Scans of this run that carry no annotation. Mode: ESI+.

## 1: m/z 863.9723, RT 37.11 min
576.305:51 634.224:48 684.184:58 709.431:52 721.305:51 831.383:51 833.648:81 837.244:100 845.961:49 846.411:58

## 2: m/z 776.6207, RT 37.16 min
390.109:11 645.333:11 662.260:100 662.397:9 663.216:32 686.307:13 718.304:9 741.275:8 758.287:50 759.292:8

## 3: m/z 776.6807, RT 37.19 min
644.310:8 645.358:13 662.289:100 662.446:18 663.263:40 686.312:9 718.269:11 740.310:10 758.289:71 759.254:10

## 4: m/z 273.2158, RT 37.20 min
208.114:100

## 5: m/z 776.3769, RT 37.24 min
390.057:5 645.313:9 662.253:100 663.271:19 686.330:6 700.281:6 718.240:11 740.344:7 758.268:26 759.279:11

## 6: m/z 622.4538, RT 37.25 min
256.935:7 274.026:12 290.081:6 298.061:7 316.074:8 394.127:100 395.113:11 578.263:12 586.287:13 604.259:12

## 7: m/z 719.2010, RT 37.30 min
488.144:12 489.132:7 546.217:27 547.214:7 600.272:10 626.269:16 658.308:100 658.458:9 659.233:38 660.210:21

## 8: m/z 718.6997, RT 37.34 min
460.126:13 488.169:12 546.188:23 572.245:9 587.241:10 600.232:13 658.263:100 658.420:11 659.254:35 660.265:14

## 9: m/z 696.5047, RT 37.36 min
270.031:5 394.122:25 480.182:4 558.216:4 568.274:9 586.251:59 604.230:17 646.290:20 664.284:100 665.328:9

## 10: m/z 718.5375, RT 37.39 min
460.147:7 488.139:19 516.174:8 546.144:20 547.207:6 555.256:6 626.236:9 658.281:100 659.265:29 660.223:16

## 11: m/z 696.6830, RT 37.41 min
394.135:25 558.231:6 568.250:11 586.245:42 587.248:11 604.275:15 646.298:20 664.263:100 665.263:16

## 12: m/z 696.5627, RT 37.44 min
298.098:4 394.143:18 558.295:5 568.247:6 586.260:47 604.274:18 646.273:18 664.265:100 664.426:10 665.316:8

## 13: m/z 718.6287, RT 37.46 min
488.148:13 489.135:5 546.179:17 547.170:7 600.226:7 626.232:8 658.264:100 658.455:7 659.234:22 660.201:10

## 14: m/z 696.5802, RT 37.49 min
394.154:21 480.207:5 558.307:5 568.238:7 586.250:55 604.277:15 646.276:21 664.259:100 664.409:5 665.271:14

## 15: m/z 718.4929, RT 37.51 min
460.158:7 488.106:12 546.196:17 572.233:6 600.214:7 626.301:9 658.259:100 658.446:6 659.259:23 660.248:17

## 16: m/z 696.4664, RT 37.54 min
298.053:4 394.138:28 432.126:5 480.225:6 558.272:6 568.242:12 586.261:52 604.275:19 646.277:18 664.284:100

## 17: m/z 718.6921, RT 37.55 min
460.130:8 475.186:6 488.160:14 546.212:25 555.284:5 600.218:11 626.279:13 658.299:100 659.268:32 660.242:18

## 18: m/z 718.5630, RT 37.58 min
488.147:13 546.214:18 547.174:7 556.225:5 572.232:6 600.233:9 626.238:10 658.281:100 659.259:24 660.255:11

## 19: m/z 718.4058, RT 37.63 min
460.207:5 488.149:13 546.179:19 572.233:6 584.250:5 626.260:8 658.273:100 658.483:5 659.242:23 660.253:15

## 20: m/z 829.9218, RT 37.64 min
413.086:37 429.211:27 442.242:29 556.305:55 692.247:57 737.149:27 740.368:100 756.211:43 770.494:54 797.303:48

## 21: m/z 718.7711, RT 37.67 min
446.120:8 460.144:5 488.163:5 546.176:20 547.297:5 600.188:6 626.258:14 658.263:100 659.270:31 660.260:16

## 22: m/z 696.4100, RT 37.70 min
394.121:21 480.094:6 558.303:10 568.218:10 586.243:57 604.256:14 646.291:22 663.263:18 664.262:100 664.459:10

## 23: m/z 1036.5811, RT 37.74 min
502.024:72 624.089:44 635.368:100 639.211:43 645.273:50 679.307:66 855.306:68 871.373:45 873.497:46 1018.431:42

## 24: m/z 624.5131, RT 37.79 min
245.987:17 259.026:16 274.006:21 300.092:19 340.113:51 394.103:25 570.236:20 588.284:98 589.300:18 606.284:100

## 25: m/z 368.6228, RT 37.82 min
299.242:36 322.304:100 352.461:34

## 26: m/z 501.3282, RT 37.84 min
229.142:11 313.149:24 357.168:100 358.177:17 381.281:7 413.243:45 414.299:6 441.272:6 483.225:12 491.724:8

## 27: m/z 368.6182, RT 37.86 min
277.242:100 323.179:72 324.274:83

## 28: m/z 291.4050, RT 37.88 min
203.148:4 217.120:37 219.098:10 221.188:6 233.068:7 235.139:100 236.083:6 273.169:27 275.241:6

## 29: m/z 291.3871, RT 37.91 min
217.148:35 219.210:8 221.029:6 235.112:100 273.225:27 275.176:11

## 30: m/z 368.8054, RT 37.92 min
234.086:63 259.273:55 309.182:100 324.286:66 327.147:19 351.196:70

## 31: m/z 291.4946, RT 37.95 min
217.151:31 219.104:9 233.023:4 235.156:100 273.181:37 275.079:7

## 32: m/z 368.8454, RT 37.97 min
207.148:33 213.961:16 285.148:13 315.117:29 324.333:100 338.148:20

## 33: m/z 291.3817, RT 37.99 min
217.142:37 235.143:100 236.125:6 273.201:38 275.118:17

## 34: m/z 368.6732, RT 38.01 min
263.178:6 321.148:6 324.328:100 324.654:15 348.023:11

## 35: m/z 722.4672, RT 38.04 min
480.177:9 481.182:10 539.207:14 540.199:23 568.210:14 586.262:10 604.261:38 644.239:11 662.253:100 664.257:8

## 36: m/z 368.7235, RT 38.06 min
215.148:64 245.055:12 265.239:9 313.149:12 322.264:100 324.373:29 351.210:23

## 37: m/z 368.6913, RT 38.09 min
214.866:8 238.992:25 273.242:46 277.211:27 307.211:40 309.054:35 311.020:6 324.373:100 341.148:20 351.210:30

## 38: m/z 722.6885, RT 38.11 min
480.193:9 482.148:7 539.168:14 540.183:17 586.208:11 604.244:36 644.285:13 662.266:100 663.288:24 704.289:8

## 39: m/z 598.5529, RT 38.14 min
243.182:14 267.176:16 307.224:26 325.237:44 343.198:96 361.218:54 410.150:73 544.302:19 562.282:81 580.278:100

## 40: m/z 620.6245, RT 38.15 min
221.078:95 279.130:100 392.088:38 393.125:10 401.252:8 416.255:8 450.147:31 508.218:32 602.280:28 603.257:9

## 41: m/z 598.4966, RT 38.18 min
243.137:24 267.110:16 307.139:26 325.170:59 343.214:91 361.246:44 379.239:18 410.163:53 562.288:95 580.293:100

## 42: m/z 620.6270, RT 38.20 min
221.057:92 222.085:11 279.142:100 280.120:11 392.111:58 401.231:9 450.185:41 508.178:31 592.281:14 602.287:24

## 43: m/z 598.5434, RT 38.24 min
220.014:21 243.111:17 325.186:48 343.207:100 361.231:56 379.242:21 410.149:46 544.294:19 562.291:92 580.300:82

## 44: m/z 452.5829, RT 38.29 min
317.186:100 318.184:18 435.286:28 436.278:4

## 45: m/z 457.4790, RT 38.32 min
313.136:100 314.104:11 369.208:39 370.165:8

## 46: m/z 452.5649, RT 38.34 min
261.101:4 317.178:100 318.159:23 435.276:28

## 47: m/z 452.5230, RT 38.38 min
317.190:100 318.168:19 435.270:24 436.262:4

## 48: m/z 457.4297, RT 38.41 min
313.149:100 314.090:10 369.173:34 370.168:5

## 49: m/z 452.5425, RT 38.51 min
317.158:100 318.186:14 435.281:22 436.311:5

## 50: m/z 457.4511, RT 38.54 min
313.121:100 313.292:15 314.074:6 369.192:39 369.371:4

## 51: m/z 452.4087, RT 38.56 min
217.069:4 261.102:5 317.142:100 318.143:27 435.272:22

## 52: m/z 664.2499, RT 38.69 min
390.217:5 418.148:8 548.197:16 574.266:34 588.242:33 606.251:61 607.270:5 628.253:13 646.271:100 647.221:11

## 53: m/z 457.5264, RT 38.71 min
313.117:100 314.082:36 369.187:50

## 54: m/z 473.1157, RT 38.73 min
236.180:30 289.961:38 301.304:34 305.117:58 344.679:49 394.211:100 411.743:81 446.243:80 454.118:25 455.211:68

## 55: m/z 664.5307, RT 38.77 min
296.036:5 548.190:19 574.250:46 575.255:5 588.233:19 606.226:79 607.177:15 628.231:10 646.262:100 647.215:14

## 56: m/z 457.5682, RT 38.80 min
295.117:9 313.155:100 314.164:29 321.211:11 333.184:18 369.177:34 412.117:16 413.367:6

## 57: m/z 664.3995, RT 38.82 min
418.145:14 548.229:20 574.237:44 575.277:12 588.242:30 606.257:74 607.255:7 628.268:10 646.289:100 647.271:14

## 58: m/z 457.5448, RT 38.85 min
313.154:100 314.068:17 369.192:36 396.305:7 419.773:7

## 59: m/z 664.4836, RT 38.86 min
418.108:9 548.189:12 574.273:42 575.277:7 588.231:23 606.247:68 607.260:11 628.240:8 646.254:100 647.277:12

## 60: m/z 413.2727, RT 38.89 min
219.148:13 263.305:14 269.148:15 270.179:5 277.022:6 313.145:100 314.072:16 395.335:6

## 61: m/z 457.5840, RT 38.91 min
313.095:100 314.189:5 340.992:10 369.189:59 370.399:14 400.213:5 439.180:4 439.499:5 441.367:4

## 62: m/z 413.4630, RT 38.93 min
269.062:22 270.148:18 301.055:28 313.127:100 314.210:15 324.304:7 377.180:17

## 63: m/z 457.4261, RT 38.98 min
313.140:100 314.091:11 333.213:5 369.202:60 370.085:4 385.180:6 399.120:6 402.180:5 412.305:7 440.271:5

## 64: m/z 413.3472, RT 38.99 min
269.229:18 287.084:13 301.137:31 313.170:100 323.179:17 324.273:12 343.180:15 367.086:13 395.389:31 403.711:12

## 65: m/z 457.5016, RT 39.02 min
221.117:5 232.023:5 313.155:100 314.130:19 369.193:56 370.244:9 379.461:4 396.356:11 397.290:8 429.208:6

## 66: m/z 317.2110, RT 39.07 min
205.053:12 217.085:33 255.055:47 261.081:69 295.148:100

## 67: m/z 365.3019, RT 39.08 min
218.086:4 229.074:9 243.056:19 277.169:6 319.105:7 347.237:100 348.260:15

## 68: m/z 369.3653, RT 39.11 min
313.124:100 314.150:10 324.336:15 325.343:6 327.211:5 350.118:6

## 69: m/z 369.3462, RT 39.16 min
281.148:4 311.117:8 312.151:8 312.373:11 313.106:100 325.367:8 326.148:5 350.242:6

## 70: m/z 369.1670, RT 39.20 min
216.929:8 313.167:100 314.211:30 324.360:42 350.305:12 351.242:6 359.711:65

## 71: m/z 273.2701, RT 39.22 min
255.223:100

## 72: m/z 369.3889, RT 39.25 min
235.023:6 243.117:8 283.180:7 293.054:18 313.189:100 314.210:7 324.295:43 325.364:38 333.086:6 350.428:9

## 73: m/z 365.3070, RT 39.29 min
243.066:100 246.992:8 247.961:10 253.115:6 317.117:9 319.148:12 346.148:10 347.264:32 348.179:26

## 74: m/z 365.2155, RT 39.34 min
229.094:7 243.054:100 244.023:7 253.114:17 277.200:20 346.123:14 347.259:92

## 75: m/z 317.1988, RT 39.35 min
255.178:26 256.304:100 277.211:23 279.179:29 288.147:13 299.055:40

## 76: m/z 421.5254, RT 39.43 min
202.920:11 221.000:19 321.131:100 322.122:7

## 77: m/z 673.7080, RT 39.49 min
313.148:14 383.221:25 401.153:7 529.275:100 530.274:15 585.321:29 586.342:5

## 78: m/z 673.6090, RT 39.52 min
313.109:15 383.217:26 401.232:12 529.255:100 530.243:9 585.316:29 586.361:5

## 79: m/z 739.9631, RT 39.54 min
317.144:38 402.150:37 603.180:53 643.258:36 661.254:98 679.291:50 705.264:57 706.238:100 707.251:43 721.180:56

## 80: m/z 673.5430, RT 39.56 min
313.157:12 383.199:22 401.206:8 529.273:100 530.268:15 585.334:25

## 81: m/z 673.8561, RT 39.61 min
313.181:10 383.202:26 384.209:4 401.215:13 529.280:100 530.247:22 585.345:25 586.307:6

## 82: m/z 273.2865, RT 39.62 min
200.991:100

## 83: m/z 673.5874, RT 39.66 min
313.161:14 383.183:28 384.186:4 385.130:9 401.236:9 529.246:100 530.276:18 585.327:31 586.372:8

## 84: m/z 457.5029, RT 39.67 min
263.011:44 313.146:100 314.112:31 342.179:34 369.212:84 370.300:20 397.311:48 439.340:41 440.400:26 449.680:28

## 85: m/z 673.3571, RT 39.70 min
313.178:12 383.221:29 401.214:10 529.272:100 529.423:8 530.263:9 585.364:26 586.299:4

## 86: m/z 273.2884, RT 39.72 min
254.167:7 255.117:87 270.023:100

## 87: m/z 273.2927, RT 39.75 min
244.145:27 255.179:100

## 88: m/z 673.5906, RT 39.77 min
313.171:9 383.178:24 401.200:7 529.248:100 529.436:5 530.248:14 585.325:27 586.385:5 655.364:7

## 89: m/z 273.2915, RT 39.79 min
227.117:100 244.273:46 256.054:36 259.156:41

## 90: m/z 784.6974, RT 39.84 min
399.096:35 400.114:8 416.102:6 748.397:5 766.340:100 766.549:10 767.316:35

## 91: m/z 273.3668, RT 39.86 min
255.137:100

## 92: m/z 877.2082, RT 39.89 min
595.496:15 650.256:25 726.493:15 766.359:15 785.407:22 844.358:100 845.374:31 856.087:18 859.365:16 866.434:19

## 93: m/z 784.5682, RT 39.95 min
399.123:33 400.133:6 416.076:8 766.349:100 767.324:30

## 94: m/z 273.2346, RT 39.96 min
228.054:56 255.146:100

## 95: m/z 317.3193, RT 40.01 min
200.960:17 217.086:21 235.992:100 255.211:59 260.272:11 261.054:39 280.179:42 298.189:74 301.054:18

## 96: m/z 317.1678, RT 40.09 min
254.179:36 255.210:88 298.086:100 299.210:45

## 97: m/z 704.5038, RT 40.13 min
561.221:9 644.261:100 644.428:11 645.227:24

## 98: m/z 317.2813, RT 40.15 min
221.173:15 255.116:34 256.367:67 299.242:100

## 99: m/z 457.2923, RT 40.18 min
297.117:12 305.023:12 313.136:100 345.053:21 369.209:74 383.093:21 388.961:12 398.306:16 399.096:25 441.295:13

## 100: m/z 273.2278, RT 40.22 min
244.174:15 256.148:100

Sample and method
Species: Salinispora
MS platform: amaZon X
Preparation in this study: Crude extracts of Salinispora cultures analysed by LC-MS/MS in positive mode on an amaZon X ion-trap instrument.
Study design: Crude extracts of Salinispora isolates recovered from Brazil were profiled by LC-MS/MS to explore their secondary metabolites. The runs are one extract per isolate, with no treatment comparison.
Method: positive mode, amaZon X ion trap
Material: crude extract of culture
Project: Salinispora species from Brazil
Accession: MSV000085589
